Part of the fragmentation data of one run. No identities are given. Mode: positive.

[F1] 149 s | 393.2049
- 137.0517 [11]
- 149.0078 [9]
- 177.0553 [9]
- 179.0041 [12]
- 206.0834 [7]
- 221.0506 [6]
- 225.1343 [7]
- 233.0516 [11]
- 233.0789 [19]
- 234.0864 [11]
- 235.0831 [7]
- 272.8775 [8]
- 284.9582 [7]
- 303.1801 [7]
- 331.1798 [9]
- 333.2774 [7]
- 341.1026 [14]
- 347.0839 [7]
- 391.1095 [7]
- 391.1532 [8]
- 391.2986 [10]
- 393.2036 [100]

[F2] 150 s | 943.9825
- 137.0225 [84]
- 181.0354 [51]
- 191.0711 [71]
- 211.1157 [61]
- 283.1552 [62]
- 289.1503 [88]
- 307.1422 [60]
- 311.9067 [100]
- 336.1144 [60]
- 337.1092 [87]
- 341.1108 [91]
- 375.2584 [60]
- 457.0066 [60]
- 526.0297 [66]
- 549.1945 [53]
- 569.9913 [75]
- 610.2919 [61]
- 632.1748 [52]
- 657.8771 [69]
- 797.6053 [84]
- 901.8942 [77]
- 916.8768 [86]

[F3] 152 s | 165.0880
- 86.9280 [11]
- 100.9878 [9]
- 105.0720 [22]
- 106.0340 [9]
- 125.9860 [8]
- 137.0969 [7]
- 145.0064 [15]
- 149.0613 [8]
- 165.0859 [100]

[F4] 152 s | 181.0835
- 97.0315 [10]
- 97.0642 [2]
- 107.0865 [7]
- 119.0427 [7]
- 137.0198 [9]
- 157.0190 [7]
- 159.9685 [6]
- 162.0592 [8]
- 162.0913 [10]
- 165.0876 [9]
- 181.0818 [100]

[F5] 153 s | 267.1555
- 95.0886 [100]
- 99.0438 [63]
- 101.0634 [40]
- 137.0243 [64]
- 137.0638 [58]
- 159.0897 [46]
- 161.0563 [51]
- 165.0926 [58]
- 191.1739 [58]
- 204.1363 [44]
- 207.0470 [40]
- 207.2067 [72]
- 213.1688 [64]
- 219.1485 [58]
- 233.1502 [84]
- 235.0155 [92]
- 240.1043 [78]
- 248.1703 [71]
- 251.1707 [68]
- 251.2032 [51]
- 256.9456 [54]
- 265.2712 [47]

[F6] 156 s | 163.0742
- 104.9998 [9]
- 105.0190 [8]
- 105.0346 [35]
- 106.0352 [10]
- 163.0733 [100]

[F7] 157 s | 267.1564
- 95.0769 [20]
- 154.9846 [22]
- 179.1494 [14]
- 205.0400 [18]
- 213.0869 [18]
- 216.0824 [26]
- 231.0371 [16]
- 231.1222 [26]
- 233.1034 [15]
- 233.1356 [22]
- 245.0710 [17]
- 249.0644 [37]
- 249.0801 [34]
- 249.1109 [100]
- 249.1436 [20]
- 250.8248 [6]
- 251.1307 [13]
- 253.0552 [11]
- 254.9442 [6]

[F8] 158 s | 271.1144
- 97.0545 [41]
- 105.0373 [36]
- 137.1028 [85]
- 149.0579 [48]
- 165.0818 [60]
- 177.0947 [61]
- 181.0503 [100]
- 197.0434 [55]
- 209.0999 [36]
- 211.0134 [59]
- 211.0754 [40]
- 212.9793 [52]
- 215.1844 [53]
- 230.0089 [42]
- 242.0784 [61]
- 247.0291 [94]
- 250.0529 [45]
- 255.1552 [38]
- 258.0899 [57]
- 265.0237 [42]
- 266.0281 [49]
- 269.1913 [37]

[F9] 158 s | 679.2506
- 336.9817 [2]
- 337.0099 [3]
- 337.1028 [48]
- 338.0641 [3]
- 338.1113 [7]
- 339.1072 [3]
- 365.0292 [2]
- 365.1336 [100]
- 366.1393 [24]
- 367.1446 [3]

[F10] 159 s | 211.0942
- 97.0290 [6]
- 105.0191 [17]
- 105.0364 [53]
- 149.0282 [6]
- 149.0612 [100]
- 150.0583 [9]
- 151.0590 [5]
- 151.0776 [10]
- 152.0712 [8]
- 153.0883 [5]
- 163.0715 [6]
- 165.0781 [6]
- 167.0498 [6]
- 193.1239 [7]
- 193.1712 [8]
- 195.1181 [10]
- 211.0924 [64]

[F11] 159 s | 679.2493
- 244.1041 [2]
- 337.1051 [60]
- 338.0562 [5]
- 338.1017 [11]
- 339.1041 [2]
- 365.1326 [100]
- 366.0880 [3]
- 366.1392 [27]
- 367.1351 [5]

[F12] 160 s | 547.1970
- 233.0731 [13]
- 234.0696 [3]
- 251.0723 [2]
- 267.1437 [4]
- 319.1964 [2]
- 337.1029 [100]
- 338.0460 [4]
- 338.1113 [24]
- 339.1011 [4]
- 365.1040 [4]
- 365.1371 [3]
- 387.0629 [3]
- 481.2496 [4]
- 526.9868 [2]

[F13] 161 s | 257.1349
- 97.0449 [14]
- 105.0099 [16]
- 107.0831 [16]
- 124.0728 [14]
- 127.0737 [14]
- 139.1184 [31]
- 141.0906 [21]
- 162.0935 [20]
- 177.0780 [16]
- 177.1181 [11]
- 181.1095 [38]
- 191.1129 [18]
- 199.0923 [22]
- 234.0536 [19]
- 235.0845 [16]
- 237.0710 [22]
- 238.1529 [22]
- 239.1260 [15]
- 239.1474 [15]
- 241.1439 [35]
- 252.9149 [23]
- 257.1372 [100]

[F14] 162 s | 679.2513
- 337.1042 [69]
- 338.1020 [14]
- 339.1133 [2]
- 365.1359 [100]
- 366.0492 [3]
- 366.0782 [4]
- 366.1421 [21]
- 367.1254 [4]
- 368.1641 [2]

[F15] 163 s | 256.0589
- 103.0731 [40]
- 148.0753 [37]
- 154.1310 [55]
- 163.0691 [46]
- 163.1376 [44]
- 179.0958 [56]
- 181.0458 [41]
- 182.1136 [47]
- 197.0019 [43]
- 197.0247 [68]
- 209.1191 [41]
- 209.1534 [54]
- 215.0310 [100]
- 217.0610 [39]
- 219.0999 [50]
- 221.1508 [61]
- 225.0770 [36]
- 231.0564 [56]
- 237.1124 [51]
- 237.1482 [54]
- 251.0560 [41]
- 252.0709 [47]

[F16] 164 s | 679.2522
- 337.1028 [52]
- 338.1078 [11]
- 339.1090 [2]
- 365.1351 [100]
- 366.1309 [13]
- 367.1409 [5]

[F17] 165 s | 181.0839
- 84.9841 [7]
- 121.0684 [7]
- 123.0054 [6]
- 123.0346 [7]
- 135.1016 [5]
- 135.1162 [8]
- 138.0390 [8]
- 143.0365 [7]
- 159.0069 [5]
- 163.0348 [8]
- 171.0675 [6]
- 181.0833 [100]

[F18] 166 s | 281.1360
- 95.0843 [4]
- 137.1052 [6]
- 139.0281 [6]
- 163.1434 [4]
- 165.0759 [8]
- 167.1394 [4]
- 177.1651 [4]
- 179.1846 [5]
- 207.0965 [7]
- 209.0551 [4]
- 223.1305 [4]
- 227.1967 [5]
- 233.0717 [4]
- 233.1627 [4]
- 247.2345 [5]
- 262.1101 [6]
- 263.2119 [5]
- 265.2520 [5]
- 267.0426 [7]
- 279.1567 [4]
- 279.2092 [7]
- 281.1385 [100]

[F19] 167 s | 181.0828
- 121.1040 [57]
- 135.0230 [77]
- 135.1170 [83]
- 155.0283 [75]
- 159.9532 [39]
- 159.9751 [49]
- 163.0297 [65]
- 164.0515 [58]
- 171.0700 [100]

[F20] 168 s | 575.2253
- 191.0778 [6]
- 231.1219 [4]
- 233.0670 [7]
- 233.0836 [9]
- 243.0926 [5]
- 247.0473 [5]
- 261.0685 [5]
- 261.1093 [25]
- 263.1210 [7]
- 265.1153 [7]
- 309.1008 [8]
- 337.1042 [88]
- 338.1069 [21]
- 339.1515 [5]
- 365.0492 [5]
- 365.1299 [100]
- 366.1113 [9]
- 366.1415 [11]
- 383.0742 [4]
- 461.0990 [4]
- 531.1473 [5]
- 573.1385 [4]

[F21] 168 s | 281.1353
- 99.0384 [25]
- 105.0291 [23]
- 107.0826 [21]
- 109.0625 [16]
- 113.0209 [15]
- 118.0715 [15]
- 123.0229 [16]
- 123.0452 [21]
- 135.1149 [15]
- 137.0513 [15]
- 154.9726 [15]
- 163.0115 [21]
- 164.9905 [16]
- 213.1844 [17]
- 225.0907 [24]
- 233.0169 [16]
- 241.1683 [15]
- 263.0619 [15]
- 265.1035 [24]
- 265.1404 [24]
- 271.0438 [16]
- 281.1339 [100]

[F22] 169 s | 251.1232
- 93.0646 [4]
- 107.0443 [4]
- 117.0831 [6]
- 123.0288 [5]
- 125.1044 [5]
- 160.0903 [5]
- 169.0534 [5]
- 171.0309 [2]
- 173.0638 [5]
- 183.0962 [2]
- 190.0979 [5]
- 200.9591 [5]
- 203.7801 [6]
- 216.0806 [5]
- 221.1070 [4]
- 232.0987 [5]
- 233.1491 [4]
- 235.0932 [5]
- 235.1437 [4]
- 248.2803 [2]
- 251.1214 [100]

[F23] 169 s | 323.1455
- 97.0621 [8]
- 180.0030 [8]
- 183.0518 [7]
- 184.0811 [9]
- 196.9908 [8]
- 215.1174 [15]
- 219.0572 [5]
- 229.0597 [7]
- 229.0896 [6]
- 229.9837 [6]
- 247.2485 [11]
- 249.0789 [6]
- 249.1169 [5]
- 261.1141 [6]
- 265.1180 [6]
- 288.1565 [5]
- 299.0162 [9]
- 305.1088 [7]
- 307.1646 [5]
- 319.0454 [7]
- 321.0877 [14]
- 323.1454 [100]

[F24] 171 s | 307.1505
- 127.0039 [42]
- 127.0365 [55]
- 145.0507 [59]
- 160.9771 [39]
- 187.0955 [48]
- 192.1126 [43]
- 199.0504 [40]
- 205.1276 [44]
- 216.1183 [32]
- 217.0690 [100]
- 223.1267 [50]
- 235.0857 [60]
- 249.1040 [44]
- 250.1126 [44]
- 277.0693 [23]
- 283.0314 [33]
- 285.1016 [29]
- 302.1670 [32]
- 305.1504 [44]
- 305.2510 [66]

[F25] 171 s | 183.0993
- 97.9699 [31]
- 107.0921 [26]
- 131.9709 [24]
- 137.0978 [14]
- 141.9543 [18]
- 154.0543 [22]
- 155.0481 [21]
- 159.9735 [47]
- 165.0944 [5]
- 165.1629 [15]
- 167.1133 [22]
- 168.0364 [17]
- 183.0976 [100]

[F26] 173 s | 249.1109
- 109.0645 [3]
- 149.0886 [3]
- 173.0559 [3]
- 178.0602 [4]
- 187.0757 [5]
- 188.0778 [2]
- 189.0810 [2]
- 203.0540 [1]
- 215.0111 [3]
- 222.1158 [2]
- 231.0759 [3]
- 231.1378 [3]
- 232.1421 [1]
- 249.1083 [100]

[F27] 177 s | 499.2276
- 153.0501 [2]
- 181.0474 [6]
- 182.0601 [2]
- 185.1145 [6]
- 199.0592 [3]
- 261.1054 [3]
- 267.1595 [8]
- 337.1049 [100]
- 338.1099 [32]
- 339.0965 [4]
- 344.1142 [2]

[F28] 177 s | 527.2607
- 77.0065 [3]
- 163.0735 [7]
- 181.0527 [10]
- 187.1207 [3]
- 204.0695 [3]
- 257.1505 [3]
- 263.0937 [3]
- 267.1261 [6]
- 267.1563 [11]
- 268.1623 [4]
- 295.0658 [3]
- 313.1172 [3]
- 337.1021 [4]
- 345.0638 [4]
- 365.0173 [5]
- 365.0734 [4]
- 365.1351 [100]
- 366.1287 [22]
- 367.1330 [6]
- 399.0785 [5]
- 525.2268 [5]
- 525.2956 [5]

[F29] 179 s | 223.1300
- 91.0531 [4]
- 105.0406 [5]
- 107.0729 [4]
- 119.0856 [4]
- 149.0217 [4]
- 163.1215 [3]
- 168.9591 [3]
- 204.1842 [3]
- 205.8215 [1]
- 207.0861 [4]
- 207.1085 [2]
- 213.0480 [4]
- 213.1185 [4]
- 223.1308 [100]

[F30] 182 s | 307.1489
- 81.0393 [2]
- 105.0360 [4]
- 106.0141 [4]
- 121.0557 [2]
- 147.0925 [3]
- 153.0686 [3]
- 177.0835 [2]
- 181.0514 [2]
- 230.9957 [2]
- 245.1051 [3]
- 249.1128 [2]
- 260.0909 [2]
- 262.1037 [3]
- 266.1106 [2]
- 271.0775 [3]
- 289.1092 [3]
- 289.1778 [3]
- 290.1539 [2]
- 305.1027 [6]
- 305.1201 [7]
- 305.1879 [4]
- 307.1494 [100]

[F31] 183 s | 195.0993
- 167.0683 [10]
- 177.0893 [8]
- 179.0989 [5]
- 181.0334 [10]
- 195.0972 [100]

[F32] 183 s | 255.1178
- 95.0899 [8]
- 125.0927 [11]
- 142.1361 [11]
- 143.0685 [8]
- 149.1295 [9]
- 151.1120 [8]
- 153.0986 [9]
- 157.1279 [7]
- 169.0539 [9]
- 195.1085 [7]
- 219.1109 [7]
- 219.2042 [13]
- 221.1302 [11]
- 236.1160 [4]
- 237.2145 [7]
- 238.2258 [5]
- 239.0410 [5]
- 239.1360 [10]
- 243.0240 [4]
- 247.0888 [18]
- 249.0690 [7]
- 255.1148 [100]

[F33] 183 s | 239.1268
- 99.0464 [17]
- 117.0857 [14]
- 119.0061 [17]
- 151.1439 [16]
- 153.0940 [29]
- 163.0737 [100]
- 165.1294 [27]
- 183.1085 [16]
- 208.1163 [17]
- 223.1779 [23]

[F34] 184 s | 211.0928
- 85.0572 [1]
- 105.0312 [4]
- 106.0350 [1]
- 149.0585 [14]
- 150.0259 [1]
- 150.0645 [1]
- 164.1076 [1]
- 169.0257 [1]
- 178.0576 [1]
- 209.0743 [1]
- 211.0926 [100]

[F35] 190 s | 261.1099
- 123.1025 [42]
- 127.1094 [46]
- 160.9856 [33]
- 161.0716 [54]
- 165.1141 [50]
- 183.1379 [80]
- 197.1072 [34]
- 227.1299 [29]
- 227.1614 [33]
- 228.1288 [29]
- 232.1252 [25]
- 237.1154 [100]
- 243.1378 [55]
- 243.1649 [75]
- 249.0863 [54]
- 255.0771 [21]
- 257.8956 [10]

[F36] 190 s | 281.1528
- 98.1054 [73]
- 107.0488 [46]
- 111.0674 [57]
- 111.1139 [51]
- 112.1199 [55]
- 125.0794 [88]
- 131.9760 [45]
- 133.0550 [80]
- 134.0716 [54]
- 137.1344 [48]
- 139.1145 [55]
- 147.0687 [66]
- 155.1477 [52]
- 158.9637 [45]
- 161.1324 [52]
- 187.1085 [100]
- 245.1282 [73]
- 245.2269 [66]
- 247.2405 [62]
- 265.2273 [57]
- 265.2580 [84]
- 279.1183 [52]

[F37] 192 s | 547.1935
- 181.0217 [3]
- 233.0753 [13]
- 335.1894 [3]
- 337.0099 [2]
- 337.1047 [100]
- 338.1027 [26]
- 339.0955 [2]
- 365.1106 [3]
- 371.0674 [2]

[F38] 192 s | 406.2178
- 85.0321 [37]
- 99.0378 [57]
- 133.0945 [50]
- 149.0462 [37]
- 193.1152 [43]
- 203.0790 [35]
- 233.0790 [100]
- 255.1181 [37]
- 256.1252 [49]
- 257.1070 [44]
- 259.0585 [34]
- 310.2172 [34]
- 321.2113 [51]
- 327.1250 [48]
- 338.9217 [35]
- 339.2009 [34]
- 343.1248 [36]
- 347.1513 [45]
- 369.2292 [46]
- 371.1729 [34]
- 382.0928 [36]
- 403.7194 [38]

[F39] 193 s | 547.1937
- 233.0820 [10]
- 335.1559 [3]
- 337.0190 [6]
- 337.1054 [100]
- 338.1116 [13]
- 339.1057 [3]
- 398.2060 [2]

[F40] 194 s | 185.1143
- 93.0733 [7]
- 99.0694 [10]
- 100.0667 [10]
- 123.1190 [7]
- 125.0884 [8]
- 140.1085 [5]
- 145.0124 [4]
- 147.0221 [9]
- 157.1411 [8]
- 165.0487 [7]
- 167.1438 [8]
- 180.9822 [9]
- 185.1143 [100]

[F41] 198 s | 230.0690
- 105.0299 [59]
- 106.0374 [14]
- 142.9991 [17]
- 149.0611 [27]
- 150.0541 [23]
- 160.9572 [16]
- 160.9939 [18]
- 163.0193 [14]
- 178.9921 [27]
- 193.1127 [18]
- 194.1224 [13]
- 195.1429 [16]
- 197.0117 [100]
- 199.0182 [13]
- 199.0567 [17]
- 207.0473 [15]
- 211.1594 [23]
- 212.0480 [25]
- 212.1022 [43]
- 213.0753 [20]
- 213.0919 [19]
- 215.0225 [88]

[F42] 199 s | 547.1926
- 233.0785 [13]
- 337.1036 [100]
- 338.1078 [18]
- 339.1004 [3]

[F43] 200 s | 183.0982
- 81.0738 [7]
- 97.9603 [13]
- 106.0277 [13]
- 107.0922 [14]
- 109.1014 [11]
- 113.9607 [10]
- 121.0816 [18]
- 137.0603 [12]
- 137.1264 [4]
- 141.0071 [16]
- 141.9644 [31]
- 154.9922 [11]
- 155.0986 [17]
- 156.1300 [12]
- 157.0950 [13]
- 159.9391 [15]
- 159.9675 [20]
- 161.9669 [5]
- 162.0858 [13]
- 165.0926 [14]
- 177.9713 [9]
- 183.0990 [100]

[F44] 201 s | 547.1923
- 233.0779 [15]
- 234.0824 [2]
- 337.1025 [100]
- 338.1073 [23]
- 339.1162 [3]

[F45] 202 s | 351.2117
- 149.0477 [5]
- 155.1071 [7]
- 167.0684 [5]
- 193.1629 [6]
- 195.1013 [5]
- 219.1289 [7]
- 221.0864 [6]
- 235.0952 [5]
- 244.0959 [5]
- 255.0894 [7]
- 267.0338 [7]
- 268.0295 [5]
- 273.1200 [6]
- 291.1635 [5]
- 317.1828 [5]
- 327.0490 [6]
- 327.1653 [5]
- 333.1877 [12]
- 349.1305 [9]
- 349.1612 [12]
- 349.2019 [8]
- 351.2139 [100]

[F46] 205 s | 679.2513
- 97.0689 [3]
- 167.1112 [2]
- 177.0975 [3]
- 204.0659 [2]
- 251.1262 [2]
- 251.1737 [4]
- 335.1797 [2]
- 337.1026 [59]
- 338.1017 [11]
- 339.0727 [3]
- 339.1950 [3]
- 351.1682 [3]
- 351.2103 [5]
- 365.0583 [4]
- 365.1351 [100]
- 366.1437 [21]
- 367.1326 [7]
- 367.2126 [3]
- 423.0346 [2]
- 469.1379 [6]
- 469.1975 [3]
- 470.1571 [2]

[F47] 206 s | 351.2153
- 105.0321 [7]
- 157.1312 [8]
- 177.0324 [7]
- 203.1340 [7]
- 209.0732 [8]
- 209.1174 [7]
- 235.0702 [8]
- 237.0449 [7]
- 241.0917 [17]
- 263.1518 [11]
- 271.1421 [8]
- 277.1120 [10]
- 306.1519 [7]
- 321.0611 [11]
- 321.1270 [7]
- 327.1005 [7]
- 334.2156 [8]
- 335.0979 [8]
- 349.0617 [7]
- 349.1774 [29]
- 349.2046 [30]
- 351.2192 [100]

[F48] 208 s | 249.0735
- 105.0382 [27]
- 129.0505 [100]
- 143.0497 [28]
- 151.1019 [29]
- 167.1367 [16]
- 176.0909 [24]
- 183.0915 [8]
- 191.1090 [18]
- 203.1056 [29]
- 229.1366 [20]
- 233.0628 [29]
- 247.0989 [29]
- 249.0711 [96]

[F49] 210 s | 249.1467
- 129.0462 [7]
- 143.0650 [3]
- 185.0951 [4]
- 191.1071 [5]
- 191.1531 [5]
- 197.0206 [5]
- 205.0886 [6]
- 223.1698 [7]
- 226.9906 [8]
- 230.1528 [9]
- 249.1437 [100]

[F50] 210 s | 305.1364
- 105.0340 [6]
- 107.0478 [7]
- 121.0677 [5]
- 123.0686 [5]
- 123.0906 [5]
- 125.0446 [7]
- 145.0902 [5]
- 161.0976 [5]
- 163.0781 [5]
- 167.1029 [5]
- 177.1359 [5]
- 183.1037 [7]
- 208.1426 [5]
- 235.1345 [6]
- 247.0077 [5]
- 265.0273 [9]
- 265.1053 [5]
- 281.0710 [5]
- 283.0027 [6]
- 283.0512 [8]
- 303.2007 [5]
- 305.1345 [100]

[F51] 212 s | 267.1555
- 92.9118 [58]
- 95.0536 [47]
- 97.0895 [100]
- 111.0263 [53]
- 147.1231 [67]
- 163.0799 [99]
- 183.0925 [74]
- 187.0540 [47]
- 189.1632 [90]
- 203.1432 [67]
- 204.0716 [80]
- 207.0974 [49]
- 209.0541 [49]
- 209.0727 [43]
- 209.1423 [56]
- 219.0939 [62]
- 243.0863 [40]
- 245.0481 [38]
- 249.1479 [42]
- 252.0922 [60]
- 265.1241 [60]
- 265.2537 [56]

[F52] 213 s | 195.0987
- 107.0553 [13]
- 109.1025 [13]
- 177.1004 [5]
- 177.1211 [15]
- 195.1022 [100]

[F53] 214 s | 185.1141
- 85.0116 [9]
- 85.0305 [8]
- 107.0747 [9]
- 113.0607 [6]
- 121.0942 [9]
- 139.1146 [7]
- 149.0946 [9]
- 163.1215 [17]
- 164.1185 [6]
- 167.0797 [9]
- 167.1010 [7]
- 168.1079 [7]
- 179.1092 [6]
- 181.0972 [4]
- 185.1149 [100]

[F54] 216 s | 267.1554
- 80.0376 [51]
- 109.0617 [53]
- 109.1064 [46]
- 121.1537 [42]
- 123.1167 [83]
- 133.0972 [82]
- 139.1080 [51]
- 174.9832 [59]
- 185.0606 [85]
- 189.0863 [61]
- 203.0988 [47]
- 206.9775 [20]
- 209.1161 [100]
- 227.0219 [31]
- 233.0962 [64]
- 243.0244 [57]
- 249.1085 [44]
- 249.1349 [56]
- 250.0878 [49]
- 251.1109 [54]
- 251.1524 [49]
- 251.1863 [37]

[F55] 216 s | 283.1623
- 85.0985 [44]
- 97.0979 [68]
- 107.0500 [95]
- 109.0502 [49]
- 111.0812 [43]
- 127.0362 [48]
- 143.0710 [36]
- 147.0816 [38]
- 163.0396 [43]
- 181.1410 [41]
- 183.1007 [67]
- 186.1762 [33]
- 189.1066 [48]
- 189.1360 [63]
- 193.1070 [33]
- 208.1031 [50]
- 220.0203 [42]
- 226.0801 [34]
- 247.2230 [35]
- 265.1150 [43]
- 265.2516 [76]
- 281.1639 [100]

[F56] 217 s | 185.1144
- 89.9434 [8]
- 97.1006 [17]
- 121.0834 [12]
- 159.9575 [9]
- 163.0800 [8]
- 163.1180 [15]
- 167.1121 [15]
- 181.1207 [17]
- 185.1150 [100]

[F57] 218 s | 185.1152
- 129.0124 [9]
- 139.0152 [13]
- 145.1135 [10]
- 150.0948 [8]
- 157.1228 [10]
- 163.0834 [8]
- 163.1172 [7]
- 178.9857 [7]
- 185.1131 [100]

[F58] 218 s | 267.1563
- 85.0482 [9]
- 105.0376 [12]
- 119.0844 [9]
- 167.0406 [8]
- 173.0795 [7]
- 190.1309 [7]
- 199.0751 [8]
- 205.0746 [12]
- 206.0842 [7]
- 208.1451 [11]
- 218.0749 [10]
- 221.1140 [6]
- 222.1932 [8]
- 231.1404 [10]
- 233.1032 [9]
- 241.0557 [9]
- 249.1412 [12]
- 249.1879 [15]
- 251.1681 [17]
- 251.1922 [8]
- 261.0554 [7]
- 267.1543 [100]

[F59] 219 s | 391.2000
- 81.0531 [32]
- 97.0844 [35]
- 105.0155 [36]
- 149.0253 [49]
- 187.0990 [32]
- 189.0633 [32]
- 189.0942 [31]
- 231.0943 [30]
- 233.0832 [83]
- 239.1288 [37]
- 245.1291 [33]
- 257.0686 [37]
- 330.0506 [33]
- 357.1159 [40]
- 361.1556 [33]
- 363.1861 [43]
- 373.1886 [60]
- 375.2123 [34]
- 389.0661 [36]
- 389.1074 [54]
- 389.1441 [66]
- 389.2168 [100]

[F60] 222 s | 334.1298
- 105.0293 [26]
- 149.0586 [100]
- 151.0718 [13]
- 153.0182 [10]
- 166.1267 [18]
- 173.0287 [9]
- 187.0052 [14]
- 190.0935 [9]
- 203.1456 [9]
- 211.1747 [14]
- 215.1474 [13]
- 221.1193 [13]
- 236.1374 [14]
- 237.0872 [13]
- 254.1247 [13]
- 285.0670 [11]
- 297.1455 [25]
- 298.1844 [9]
- 313.1258 [16]
- 315.0983 [29]
- 315.1974 [14]
- 317.2113 [13]

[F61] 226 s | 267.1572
- 99.0849 [56]
- 113.0557 [56]
- 133.0409 [90]
- 155.1009 [76]
- 161.0632 [62]
- 174.0762 [84]
- 177.1380 [81]
- 191.0554 [94]
- 194.1551 [53]
- 197.0148 [54]
- 207.0471 [96]
- 223.1426 [50]
- 227.0786 [100]
- 249.0007 [57]
- 249.0930 [66]
- 249.1310 [62]
- 249.1575 [59]
- 250.1537 [62]
- 262.0848 [56]
- 264.0721 [76]
- 265.1480 [68]
- 265.1892 [78]

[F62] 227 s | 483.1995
- 114.0932 [58]
- 162.0756 [72]
- 181.0720 [55]
- 193.1172 [69]
- 199.0620 [75]
- 208.0962 [61]
- 243.0629 [94]
- 263.0258 [69]
- 267.1202 [63]
- 283.1093 [84]
- 283.1364 [59]
- 313.0616 [68]
- 321.1606 [74]
- 349.1318 [68]
- 385.1919 [65]
- 395.1720 [70]
- 427.2451 [59]
- 436.2687 [61]
- 465.1628 [60]
- 466.1240 [76]
- 481.2272 [100]
- 481.3026 [64]

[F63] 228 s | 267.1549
- 127.1198 [8]
- 137.1411 [9]
- 149.1005 [6]
- 165.1228 [3]
- 195.1287 [7]
- 249.1108 [5]
- 249.1570 [8]
- 251.1678 [7]
- 261.1093 [9]
- 267.1551 [100]

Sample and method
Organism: Homo sapiens
MS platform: maXis
Clinical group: deceased
Treatment: decomposition of donor body outdoors
Material: skin swab
Method: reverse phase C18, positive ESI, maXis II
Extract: 80% methanol
Data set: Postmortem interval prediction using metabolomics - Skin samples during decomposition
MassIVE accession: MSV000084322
